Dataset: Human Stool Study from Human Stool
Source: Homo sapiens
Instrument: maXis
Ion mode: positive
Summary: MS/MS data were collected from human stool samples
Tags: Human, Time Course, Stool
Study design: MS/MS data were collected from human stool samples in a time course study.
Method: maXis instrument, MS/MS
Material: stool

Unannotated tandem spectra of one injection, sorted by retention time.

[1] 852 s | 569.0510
(447.2796,999), (505.3250,963), (389.2322,855), (175.1270,715), (467.3058,669), (563.3643,669), (380.2376,582), (496.8168,520)
(255.1476,416), (117.0895,412), (525.3135,404), (438.2798,395), (564.3687,351), (351.7205,349), (409.2529,347), (232.1039,340)
(448.2897,337), (506.3232,337), (380.7128,325), (487.3079,320), (157.0999,318), (545.3397,308), (445.2547,291), (313.1907,284)
(314.1853,282), (409.7494,274)

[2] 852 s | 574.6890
(571.3722,999), (571.7070,764), (571.0427,376), (572.0357,345), (209.0263,338), (249.0566,337), (191.0120,298), (563.3583,284)
(232.1042,270), (307.0962,222), (571.3063,212), (365.1388,195), (389.2415,181), (161.0055,177), (423.1795,177), (204.0945,170)
(247.0391,170), (505.3142,170), (309.0859,165), (174.0646,148), (252.0536,145), (481.2133,145), (571.4775,145), (175.0636,144)
(203.0856,140), (327.2192,136), (371.2394,132), (251.0487,130), (487.3189,127), (364.1376,123), (289.0851,121), (540.2590,121)
(207.0031,119), (233.1048,117), (331.2039,113), (417.1440,113)

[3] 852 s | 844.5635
(844.5629,999), (389.2397,43), (563.3652,42), (447.2805,42), (621.4024,42), (505.3195,36), (679.4429,32), (737.4839,29)
(175.1275,25), (157.0990,24), (117.0870,21), (795.5266,21), (186.1182,19), (331.2013,18), (233.1668,18), (215.1394,16)
(157.1162,15), (680.4443,15), (564.3667,13), (796.5260,12), (506.3285,12), (561.3511,11), (115.0715,11), (235.1533,11)
(677.4295,10), (448.2848,10), (244.1589,10), (622.4092,10), (313.1880,9), (273.1857,9), (255.1520,8), (738.4851,8)
(619.3955,8), (99.0778,8), (177.1135,7), (390.2436,7)

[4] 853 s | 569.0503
(447.2798,999), (389.2414,832), (505.3169,686), (563.3679,593), (351.2253,497), (331.1985,435), (496.3167,428), (409.2570,421)
(371.2388,409), (438.2778,347), (329.1962,339), (157.1004,335), (564.3676,327), (554.8503,323), (504.3024,289), (467.2885,287)
(390.2414,284), (525.3471,280), (487.3176,277), (380.2338,275), (247.0469,265), (409.2317,260)

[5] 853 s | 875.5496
(844.5637,999), (845.0648,992), (875.5485,763), (845.5679,395), (179.0663,265), (846.0725,205), (237.0970,119), (121.0271,118)
(621.4051,104), (177.1232,98), (545.3667,95), (873.5672,89), (371.2343,81), (603.3948,75), (867.7897,75), (679.4576,72)
(235.1499,70), (389.2726,70), (847.1116,70), (331.2235,69), (451.2037,69), (873.5455,68), (179.0915,67), (845.7800,66)
(447.2751,64), (846.5448,64), (273.1739,63), (594.2567,63), (843.0899,63), (180.0621,62), (684.3773,62), (303.2058,61)
(246.1215,60), (429.2887,60), (567.3036,60), (808.0010,60)

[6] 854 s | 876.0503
(876.0490,999), (844.5648,944), (845.0693,669), (845.5614,496), (505.3197,116), (846.0734,110), (844.7100,106), (121.0246,99)
(487.3122,92), (179.0604,89), (679.4351,83), (873.5615,80), (186.1210,79), (680.4197,71), (845.1641,69), (845.8240,69)
(845.2419,69), (448.2656,66), (737.4735,66), (183.8820,65), (685.4102,62), (429.2718,61), (807.5830,61), (874.2310,61)
(844.0734,59), (853.5444,59), (874.4367,59), (219.1620,58), (216.1328,57), (349.0271,57), (563.3600,57), (594.2761,57)
(117.0908,56), (215.1483,56), (475.1233,56), (333.1944,56)

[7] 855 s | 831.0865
(447.2766,999), (117.0879,996), (175.1272,891), (505.3221,853), (563.3677,750), (389.2388,740), (621.3985,622), (795.5280,583)
(679.4413,550), (157.1172,491), (115.0721,464), (737.4822,423), (331.2022,351), (233.1682,318), (186.1170,303), (680.4420,300)
(390.2427,270), (503.3079,257), (738.4886,254), (313.1911,231), (445.2638,231), (506.3196,228), (561.3497,220), (177.1099,218)
(622.4030,217), (176.1311,206), (796.5164,199), (429.2755,190), (215.1463,182), (244.1569,176), (273.1898,175), (735.4749,172)
(255.1478,160), (159.1376,158), (206.1312,152), (545.3531,150)

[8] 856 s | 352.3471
(352.3468,999), (284.2882,201), (179.1363,127), (186.1852,114), (265.1156,97), (311.3022,97), (140.0428,95), (130.8646,92)
(184.1727,92), (218.0800,91), (350.1692,91), (230.1302,89), (349.1822,89), (128.0647,87), (267.0838,84), (201.1587,82)
(268.0039,82), (333.1541,81), (175.0916,77), (182.1042,77), (190.0975,77), (332.2618,77), (193.1849,74), (257.0638,72)
(316.1714,71), (251.1577,69), (268.0625,69), (298.3239,69), (252.2298,66), (272.9729,66), (285.1652,64), (170.1457,63)
(285.3096,61), (245.1769,56), (174.9970,53)

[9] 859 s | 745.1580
(745.1605,999), (743.0223,320), (525.3324,300), (496.3065,289), (583.3719,289), (467.2917,252), (409.2553,245), (447.2736,239)
(496.8013,239), (351.2025,230), (737.4791,204), (679.4382,184), (267.2012,166), (116.9660,164), (467.3038,164), (641.4069,164)
(342.1980,160), (740.4418,158), (157.0974,156), (186.0960,156), (741.9245,153), (215.1519,151), (380.7346,151), (717.7980,151)
(313.7028,145), (244.9285,142), (467.7900,142), (487.8280,142), (408.7383,140), (578.3307,140), (596.3273,140), (701.0630,140)
(389.1548,138), (163.1082,134), (269.2032,134), (423.1699,134)

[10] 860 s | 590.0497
(590.0478,999), (313.1760,183), (389.2500,144), (148.9686,107), (585.0749,104), (541.6639,103), (587.2742,103), (338.8266,101)
(301.0975,100), (587.1634,97), (371.2338,95), (426.2783,95), (117.0834,94), (140.0145,94), (390.2337,94), (497.2940,94)
(587.9536,94), (291.2092,92), (496.3248,91), (273.1616,89), (466.0027,89), (206.1282,88), (380.2380,88), (438.2801,88)
(501.0333,88), (533.3413,88)

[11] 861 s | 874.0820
(874.0802,999), (505.3062,122), (117.0867,103), (621.4026,103), (302.2032,94), (872.5524,93), (186.1213,89), (738.4801,89)
(389.2409,84), (175.1257,80), (372.2321,71), (854.5634,67), (445.2722,66), (234.1745,63), (371.2314,58), (679.4440,57)
(746.7333,54), (563.3634,53), (194.0755,52), (845.5502,51), (844.5681,50), (243.8187,49), (524.3911,48), (870.7137,48)
(795.5090,47), (872.5095,45), (176.1317,44), (206.1307,44), (807.7393,44), (867.0209,44), (336.0989,43), (519.0246,43)
(244.1686,43), (845.0380,43)

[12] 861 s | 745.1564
(745.1611,999), (117.0872,323), (467.2961,291), (409.2547,278), (186.1156,247), (687.1216,228), (438.2773,215), (380.2316,204)
(371.2165,198), (679.4350,190), (389.2247,185), (613.9136,158), (351.6976,156), (233.1662,154), (166.1274,152), (582.8653,152)
(524.3091,148), (626.0243,145), (447.2611,143), (563.3751,143), (313.1897,139), (525.3309,139), (566.2755,139), (350.1933,137)
(190.8932,131), (247.8140,131), (686.7863,129), (737.4709,129), (206.1339,127), (342.2011,127), (505.3171,127), (302.1988,126)
(409.7451,126), (135.0658,122), (410.2584,122), (526.3182,122)
